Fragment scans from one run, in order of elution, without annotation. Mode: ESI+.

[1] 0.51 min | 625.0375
SMALL (0-10%)	477.9891
MEDIUM (10-50%)	540.0049 / 623.0319
LARGE (50-100%)	622.0287

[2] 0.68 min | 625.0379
SMALL (0-10%)	477.9887 / 558.0171
MEDIUM (10-50%)	540.0065 / 623.0317
LARGE (50-100%)	622.0289

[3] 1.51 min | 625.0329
SMALL (0-10%)	477.9889 / 558.0174
MEDIUM (10-50%)	540.0055 / 623.0312
LARGE (50-100%)	622.0286

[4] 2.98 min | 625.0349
SMALL (0-10%)	477.9884
MEDIUM (10-50%)	540.0053 / 623.0313
LARGE (50-100%)	622.0288

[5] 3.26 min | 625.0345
SMALL (0-10%)	477.9897
MEDIUM (10-50%)	540.0055 / 623.0312
LARGE (50-100%)	622.0289

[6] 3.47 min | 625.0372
SMALL (0-10%)	477.9905 / 558.0154
MEDIUM (10-50%)	540.0065 / 623.0316
LARGE (50-100%)	622.0291

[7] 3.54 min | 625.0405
SMALL (0-10%)	477.9897
MEDIUM (10-50%)	540.0054 / 623.0323
LARGE (50-100%)	622.0289

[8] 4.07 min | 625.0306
SMALL (0-10%)	477.9893
MEDIUM (10-50%)	540.0056 / 623.0312
LARGE (50-100%)	622.0288

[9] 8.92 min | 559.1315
SMALL (0-10%)	559.4257
LARGE (50-100%)	559.1312

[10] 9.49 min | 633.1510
SMALL (0-10%)	184.8869
LARGE (50-100%)	633.1501

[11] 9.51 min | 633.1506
LARGE (50-100%)	633.1480

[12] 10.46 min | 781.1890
SMALL (0-10%)	216.9232
LARGE (50-100%)	781.1849

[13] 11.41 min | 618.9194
MEDIUM (10-50%)	152.9693 / 195.9714 / 295.8958 / 317.8788 / 331.9505 / 351.9610 / 393.9655 / 415.9761 / 455.9887 / 475.9997 / 477.9879 / 558.0183 / 615.5796
LARGE (50-100%)	540.0068

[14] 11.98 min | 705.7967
SMALL (0-10%)	220.9522 / 226.9455 / 263.9570 / 295.8943 / 296.8988 / 317.8805 / 325.9427 / 368.9372 / 393.9413 / 433.9250 / 559.5242
MEDIUM (10-50%)	690.1237
LARGE (50-100%)	705.7987

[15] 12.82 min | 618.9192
MEDIUM (10-50%)	195.9718 / 455.9865 / 475.9956 / 541.0131 / 615.5814 / 616.5882
LARGE (50-100%)	477.9911 / 540.0060

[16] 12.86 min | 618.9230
MEDIUM (10-50%)	195.9740 / 368.9491 / 455.9855 / 475.9921 / 477.9955 / 558.0177 / 615.5798 / 616.5836
LARGE (50-100%)	540.0027

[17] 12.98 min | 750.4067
SMALL (0-10%)	295.8953 / 296.8968 / 317.8776 / 544.9091
MEDIUM (10-50%)	710.3831 / 711.3849 / 712.3821
LARGE (50-100%)	709.3824

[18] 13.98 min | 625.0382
SMALL (0-10%)	477.9890 / 558.0175
MEDIUM (10-50%)	540.0062 / 623.0321
LARGE (50-100%)	622.0290

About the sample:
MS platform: maXis
Sample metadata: method: C18 RP-UHPLC, maXis Impact HD, ESI positive; run type: blank
Study: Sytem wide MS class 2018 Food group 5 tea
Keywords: tea, food, GFOP
Repository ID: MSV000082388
